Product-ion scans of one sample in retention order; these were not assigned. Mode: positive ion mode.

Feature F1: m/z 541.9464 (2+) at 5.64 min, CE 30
87.581	25
91.886	25
93.461	28
93.994	25
105.870	25
149.223	24
186.076	26
210.757	100
210.776	49
210.794	32
214.203	29
214.649	54
214.659	55
302.787	52
306.827	30
391.375	25
485.405	26
514.375	32
545.146	27
706.026	25
768.171	30
899.993	33

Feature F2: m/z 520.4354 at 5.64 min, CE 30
55.978	18
98.875	21
130.159	79
169.942	22
171.088	18
302.792	100

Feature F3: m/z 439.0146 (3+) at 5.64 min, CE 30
95.559	18
110.920	19
125.613	17
132.203	19
136.745	21
142.640	23
191.790	19
211.346	24
211.362	100
211.379	25
213.615	21
214.649	27
214.659	29
214.669	28
302.787	24
582.823	20
768.394	23

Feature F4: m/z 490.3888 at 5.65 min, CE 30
100.112	100
114.101	28
115.837	25
132.979	32
196.163	28
210.196	28
214.112	30
302.792	65
477.461	33

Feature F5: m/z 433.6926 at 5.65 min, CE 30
61.983	32
129.057	22
204.072	24
215.048	100

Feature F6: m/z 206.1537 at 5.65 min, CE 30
151.172	5
159.983	6
188.107	8
206.154	100

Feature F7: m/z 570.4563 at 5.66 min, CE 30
89.060	87
133.086	65
211.162	73
211.174	100
217.076	17
302.788	50
343.045	16
451.819	16
545.935	18

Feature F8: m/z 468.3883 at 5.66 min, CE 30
62.078	11
73.994	9
89.060	20
210.847	25
210.859	100
302.787	30
309.777	10
424.390	10

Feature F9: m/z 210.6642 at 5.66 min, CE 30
62.035	40
64.927	31
103.849	32
105.034	76
124.906	44
128.019	100
147.050	39
149.060	50

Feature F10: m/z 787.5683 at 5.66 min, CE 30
69.946	48
92.022	43
98.095	47
113.926	48
173.042	84
214.976	87
214.988	100
286.111	45
302.796	49
397.291	66
512.841	49
565.046	64
591.138	48
611.318	55
743.444	47

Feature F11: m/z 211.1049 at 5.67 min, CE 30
62.984	22
106.860	24
123.080	39
128.019	100
147.050	44
149.060	89
151.035	27
151.075	36

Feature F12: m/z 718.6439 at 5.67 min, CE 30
67.921	24
73.897	22
88.123	28
122.990	24
155.906	28
196.200	30
302.794	100
403.653	27
423.063	31
435.998	29
475.144	26
539.496	35
701.598	35

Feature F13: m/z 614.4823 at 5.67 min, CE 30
61.984	19
71.015	18
89.060	100
114.046	17
133.086	77
179.077	19
214.975	47
224.194	19
233.786	18
302.800	29
328.735	21
363.246	20
411.997	20
475.262	22

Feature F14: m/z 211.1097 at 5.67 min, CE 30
105.034	28
128.019	60
147.050	23
149.060	100
152.157	28
161.956	26
170.066	36
195.142	29
202.062	28

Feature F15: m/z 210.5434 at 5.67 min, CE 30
58.932	45
87.044	99
107.070	66
128.019	49
131.070	42
149.059	100
150.026	99

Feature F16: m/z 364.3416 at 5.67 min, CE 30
137.947	42
159.149	42
163.112	50
171.140	42
214.815	100
225.043	48
260.240	47
264.322	57
353.705	45

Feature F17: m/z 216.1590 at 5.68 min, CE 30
119.056	31
119.926	43
163.075	40
181.122	46
193.022	100

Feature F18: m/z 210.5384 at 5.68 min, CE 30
57.962	43
59.050	43
68.067	43
87.045	85
124.046	43
139.956	46
149.024	65
150.026	100
207.148	44

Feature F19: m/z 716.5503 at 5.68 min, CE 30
80.896	45
85.935	46
89.060	100
89.871	44
124.893	44
133.086	53
162.149	45
165.940	52
257.247	48
270.073	44
333.767	58
375.877	53
682.484	57

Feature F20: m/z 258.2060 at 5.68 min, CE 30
55.404	34
69.301	35
79.685	34
87.418	33
92.582	31
105.369	30
113.396	32
119.542	33
122.986	34
131.492	36
183.945	36
191.407	34
215.142	100

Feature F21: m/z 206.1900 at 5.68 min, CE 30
75.964	10
156.095	10
165.200	10
197.899	11
206.190	100

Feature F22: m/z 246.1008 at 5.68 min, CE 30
70.004	50
120.044	53
213.995	100
214.007	63

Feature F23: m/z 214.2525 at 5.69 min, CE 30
124.005	13
137.060	12
175.114	12
191.024	65
214.253	100

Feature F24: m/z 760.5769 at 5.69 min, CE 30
58.997	29
64.990	30
80.914	33
89.060	56
133.086	54
198.123	34
220.147	39
302.786	100
384.323	47
401.352	45
550.283	37
713.439	37

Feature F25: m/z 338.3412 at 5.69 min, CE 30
72.906	56
74.876	58
301.313	56
302.788	100

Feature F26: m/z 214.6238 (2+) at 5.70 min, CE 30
62.051	23
62.889	20
63.946	18
64.737	20
74.534	17
75.544	20
76.836	17
106.446	18
123.528	16
126.035	17
131.654	18
134.838	17
148.401	18
149.593	17
174.829	19
211.375	100
211.387	58
302.790	52
389.660	21

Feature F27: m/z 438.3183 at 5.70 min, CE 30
59.887	33
63.901	28
111.977	29
133.086	50
149.023	100
150.027	72
173.042	71
255.089	34
257.729	32
285.165	31

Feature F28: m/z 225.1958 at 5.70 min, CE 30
146.917	16
176.999	18
212.844	16
225.196	100

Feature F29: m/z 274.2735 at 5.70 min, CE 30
50.014	4
62.077	4
79.941	4
182.229	4
210.838	18
210.851	25
249.976	4
257.111	4
262.952	4
274.273	100

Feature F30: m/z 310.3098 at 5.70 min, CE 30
53.038	74
61.985	78
61.987	82
190.139	86
254.722	74
279.702	89
293.911	80
302.794	100

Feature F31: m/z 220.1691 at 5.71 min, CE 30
130.917	10
151.074	11
174.802	9
214.056	41
220.169	100

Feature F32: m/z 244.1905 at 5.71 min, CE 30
146.025	34
164.975	31
208.810	38
214.045	100
214.060	68

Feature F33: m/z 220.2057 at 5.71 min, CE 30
80.902	9
98.121	8
220.205	100

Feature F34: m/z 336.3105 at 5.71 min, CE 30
69.075	39
89.060	39
302.800	100
313.090	33
336.311	57

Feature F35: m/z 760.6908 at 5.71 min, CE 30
89.060	45
93.005	55
197.045	40
257.718	42
277.951	48
302.781	89
302.803	100
352.007	51
384.324	58

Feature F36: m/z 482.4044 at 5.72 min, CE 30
63.974	40
89.060	100
133.086	75
148.195	39
188.970	38
238.219	37
302.782	83
302.802	74

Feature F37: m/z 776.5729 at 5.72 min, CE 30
57.089	53
62.094	47
73.954	46
84.004	49
89.060	83
115.945	48
130.115	45
214.973	100
214.985	76
338.908	57

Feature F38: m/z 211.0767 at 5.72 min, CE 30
78.923	19
83.095	19
105.034	23
123.080	21
128.019	73
147.050	36
149.060	100
153.091	21
165.060	23
168.178	20
179.926	23

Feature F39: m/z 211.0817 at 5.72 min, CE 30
62.004	38
89.094	32
90.977	31
105.034	35
123.081	58
128.019	69
147.050	61
149.060	100
151.075	42
153.091	48
190.031	28

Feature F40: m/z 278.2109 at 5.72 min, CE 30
213.247	29
236.249	35
249.282	29
278.211	100

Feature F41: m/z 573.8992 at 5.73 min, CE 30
62.086	39
69.909	38
258.147	34
270.185	35
302.788	100

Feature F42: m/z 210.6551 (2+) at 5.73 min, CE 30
51.758	46
52.481	67
53.723	48
54.843	46
58.768	48
61.983	47
68.030	44
71.673	47
73.898	46
74.254	45
74.943	47
80.101	50
128.019	100
135.401	50
143.994	48
149.060	98
149.894	49
153.239	49
215.002	90
255.315	52
264.812	49
365.313	64

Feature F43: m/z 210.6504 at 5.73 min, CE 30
55.012	36
128.019	78
149.060	100
170.202	38

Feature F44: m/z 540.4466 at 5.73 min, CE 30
60.058	29
75.085	26
89.060	67
133.086	100
177.954	31
266.873	31
282.849	29
302.782	66
302.802	50

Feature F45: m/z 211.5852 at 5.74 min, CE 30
62.896	44
75.001	54
105.034	78
128.019	68
149.059	94
157.910	46
180.885	50
195.122	100

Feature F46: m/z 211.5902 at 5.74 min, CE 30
54.063	46
67.987	55
89.060	84
105.033	51
128.019	51
133.086	60
149.059	78
151.075	65
157.025	42
195.122	100

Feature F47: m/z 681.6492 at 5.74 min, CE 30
95.077	4
100.112	29
214.975	15
364.355	25
381.383	100
506.780	4
509.134	4
645.626	27

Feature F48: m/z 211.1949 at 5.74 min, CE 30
62.885	30
85.008	29
108.061	33
118.024	27
123.081	36
128.019	83
147.050	69
149.059	100
151.035	46
151.075	41
153.091	33
176.102	29
188.021	35

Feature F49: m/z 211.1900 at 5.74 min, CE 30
78.003	24
105.034	33
110.860	21
123.081	29
128.019	49
147.050	46
149.060	100
151.035	27
151.075	29
153.091	23
170.168	21

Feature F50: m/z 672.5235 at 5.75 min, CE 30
55.894	30
65.954	27
89.060	100
133.086	48
142.060	29
239.204	31
278.840	32
302.691	31
302.780	58
302.800	54
349.104	27
428.375	33
569.546	31

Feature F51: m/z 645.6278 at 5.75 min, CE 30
85.058	15
91.891	13
97.937	13
100.112	58
117.956	14
124.877	13
214.985	50
255.064	16
302.788	14
310.310	13
381.383	100

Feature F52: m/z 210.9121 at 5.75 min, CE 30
59.015	25
62.068	30
72.981	24
95.893	38
105.033	39
106.962	24
110.138	27
128.019	45
139.056	26
147.050	36
149.059	100
151.112	36
170.035	28
170.066	33

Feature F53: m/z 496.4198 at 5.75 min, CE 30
55.055	30
62.051	35
66.944	32
89.060	58
95.878	32
133.086	49
302.794	100
357.400	31
471.327	33

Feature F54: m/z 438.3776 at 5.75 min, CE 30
62.050	27
89.060	40
99.120	21
143.043	25
149.023	100
150.027	72
173.042	44
256.711	24
285.167	32
300.997	25
302.792	44
314.265	26

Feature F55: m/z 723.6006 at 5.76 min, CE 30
66.952	14
171.835	14
188.878	12
204.779	13
233.890	15
278.178	12
302.788	52
362.153	14
530.362	14
665.915	15
723.602	100

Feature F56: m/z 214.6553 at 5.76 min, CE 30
53.931	97
87.913	100

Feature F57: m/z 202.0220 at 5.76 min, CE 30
149.095	21
167.106	59
179.006	100
179.023	17
202.022	27

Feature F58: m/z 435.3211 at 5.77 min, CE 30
50.050	26
53.061	22
65.929	30
86.062	29
202.168	30
250.807	31
302.788	100
354.865	31
364.858	29

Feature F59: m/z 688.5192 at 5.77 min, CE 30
62.958	34
89.060	100
133.086	65
134.050	37
180.985	37
214.964	83
262.885	36
299.132	35
578.102	44
666.946	37

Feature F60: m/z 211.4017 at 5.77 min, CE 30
56.946	22
83.972	23
95.053	24
105.034	28
123.080	52
128.019	63
143.123	26
149.059	100
151.075	33

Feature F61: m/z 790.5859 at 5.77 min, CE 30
78.108	24
89.060	57
122.856	21
180.122	21
201.199	21
203.144	25
204.897	22
302.778	45
302.797	100
332.307	22
520.284	24
543.079	24
596.949	29
674.106	23
701.593	31

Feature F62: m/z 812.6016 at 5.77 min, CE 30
57.925	46
74.079	48
93.128	51
125.904	49
149.024	53
251.798	54
289.996	55
302.781	100
302.803	93
355.425	60
776.177	54

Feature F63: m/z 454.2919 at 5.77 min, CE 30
171.005	9
189.016	13
301.140	42
413.265	100

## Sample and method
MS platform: Thermo Q Exactive HF-X Orbitrap
Method: data-dependent MS2, positive mode
Run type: pooled QC
Sample: material: Hep3B Cells; chromatography: Reversed phase; Thermo Accucore C30 (150 x 2.1mm,2.6um)
Data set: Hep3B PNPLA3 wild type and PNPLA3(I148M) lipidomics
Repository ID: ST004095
